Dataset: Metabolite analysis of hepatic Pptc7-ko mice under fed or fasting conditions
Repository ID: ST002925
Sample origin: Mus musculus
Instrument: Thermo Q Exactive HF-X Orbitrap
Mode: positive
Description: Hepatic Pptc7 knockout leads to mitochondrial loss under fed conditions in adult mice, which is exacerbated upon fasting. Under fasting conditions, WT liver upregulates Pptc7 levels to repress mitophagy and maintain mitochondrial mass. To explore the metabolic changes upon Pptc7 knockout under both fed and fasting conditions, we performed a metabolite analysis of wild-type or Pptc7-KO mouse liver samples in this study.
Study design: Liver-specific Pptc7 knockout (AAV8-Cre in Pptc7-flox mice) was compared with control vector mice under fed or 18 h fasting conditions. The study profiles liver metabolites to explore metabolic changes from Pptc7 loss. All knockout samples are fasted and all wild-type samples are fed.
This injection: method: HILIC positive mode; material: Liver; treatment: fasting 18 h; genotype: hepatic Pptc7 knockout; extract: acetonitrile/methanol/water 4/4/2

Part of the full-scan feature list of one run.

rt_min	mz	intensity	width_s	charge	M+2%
7.92	287.9921	3.7e5	5	-	-
7.92	288.1596	3.6e5	3	-	-
7.92	624.3241	3.4e5	4	-	-
7.92	160.1329	3.2e5	4	-	-
7.92	379.9934	3.1e5	9	-	-
7.93	185.1646	2.4e6	6	1	-
7.93	494.3234	1.9e6	4	1	-
7.93	796.5233	1.0e6	3	-	-
7.93	862.5525	7.0e5	4	1	-
7.93	516.3051	6.2e5	4	1	-
7.93	241.2032	4.3e5	5	2	-
7.93	481.3994	4.3e5	4	-	-
7.93	886.5521	3.2e5	3	1	-
7.94	804.5502	2.6e6	5	-	-
7.94	828.5499	2.2e6	4	1	-
7.94	304.0074	8.4e5	9	-	-
7.94	820.5236	5.4e5	3	-	-
7.94	844.5236	4.4e5	3	1	-
7.94	856.5797	3.1e5	6	-	-
7.94	822.5366	3.0e5	5	-	-
7.95	568.3392	2.6e6	4	1	8
7.95	330.2632	7.3e5	4	-	-
7.95	590.3209	7.2e5	4	1	-
7.95	329.0064	5.5e5	7	1	-
7.95	426.9869	4.3e5	7	-	-
7.95	187.9985	3.7e5	11	-	-
7.96	262.9811	2.8e6	9	1	-
7.96	566.3211	1.7e6	4	1	-
7.96	344.9839	1.4e6	8	-	-
7.96	247.0035	1.4e6	9	1	14
7.96	72.0813	6.0e5	7	-	-
7.97	545.3422	2.0e6	4	-	-
7.97	165.1054	5.2e5	4	-	-
7.97	468.3079	3.9e5	5	-	-
7.97	420.9697	3.6e5	7	-	-
7.98	90.0918	4.0e6	6	1	-
7.98	340.2475	6.5e5	5	1	-
7.98	151.0941	3.1e5	3	-	-
7.99	99.0920	1.5e6	6	1	-
7.99	229.1907	9.4e5	6	1	-
7.99	338.2299	8.6e5	3	-	-
7.99	482.3601	4.1e5	4	-	-
7.99	97.0763	3.9e5	26	-	-
7.99	244.9536	3.5e5	5	-	-
8.00	388.3052	3.1e6	3	1	-
8.00	708.5106	8.1e5	3	1	-
8.00	88.0874	6.3e5	4	-	-
8.00	323.0395	5.1e5	9	-	-
8.00	339.0169	3.9e5	10	-	-
8.00	257.1742	3.8e5	2	-	-
8.00	460.2686	3.4e5	3	-	-
8.00	197.9602	3.4e5	4	-	-
8.00	297.9905	3.0e5	10	-	-
8.00	80.9483	2.3e6	7	-	-
8.00	368.2788	2.2e6	10	1	-
8.00	286.2007	1.3e6	4	1	-
8.00	464.3365	1.3e6	3	1	-
8.00	412.3050	1.1e6	4	1	-
8.00	82.9454	8.0e5	10	-	-
8.00	96.9221	6.9e5	10	-	-
8.00	263.1749	5.3e5	5	-	-
8.00	382.2577	4.4e5	3	-	-
8.00	123.9714	4.1e5	10	-	-
8.00	198.8618	3.9e5	9	-	-
8.00	216.9808	3.9e5	10	-	-
8.00	69.0453	3.6e5	11	-	-
8.00	490.3516	3.0e5	3	-	-
8.01	396.3102	2.0e6	10	1	-
8.01	144.1017	1.9e6	10	-	-
8.01	470.3834	1.3e6	3	1	-
8.01	121.9744	1.1e6	9	-	-
8.01	462.3204	8.8e5	3	1	-
8.01	361.2755	8.3e5	9	1	-
8.01	466.3524	6.6e5	4	1	-
8.01	214.9423	4.0e5	9	-	-
8.01	358.2941	3.5e5	11	-	-
8.01	480.3447	3.1e5	4	-	-
8.01	73.0766	3.1e5	7	-	-
8.01	238.9867	3.0e5	5	-	-
8.01	256.8203	3.0e5	7	-	-
8.02	174.1486	1.3e6	7	1	-
8.02	184.0730	9.0e5	4	-	-
8.02	196.8647	3.9e5	9	-	-
8.04	438.3206	2.7e6	4	1	-
8.04	468.3678	8.0e5	4	1	-
8.05	124.0869	1.8e6	9	-	-
8.05	198.0102	1.7e6	7	1	35
8.05	302.2319	1.2e6	4	1	-
8.05	139.1228	7.4e5	53	-	-
8.06	312.2162	2.3e6	4	1	-
8.06	444.3695	1.4e6	3	1	-
8.06	167.1540	1.3e6	51	-	-
8.06	156.9837	5.8e5	7	-	-
8.06	440.3721	4.7e5	3	-	-
8.06	300.2163	4.6e5	4	-	-
8.07	436.3046	8.2e5	5	1	-
8.07	713.0657	7.4e5	4	-	-
8.07	711.0684	7.0e5	4	-	-
8.07	715.0629	5.8e5	4	-	-
8.07	603.2918	4.5e5	3	-	-
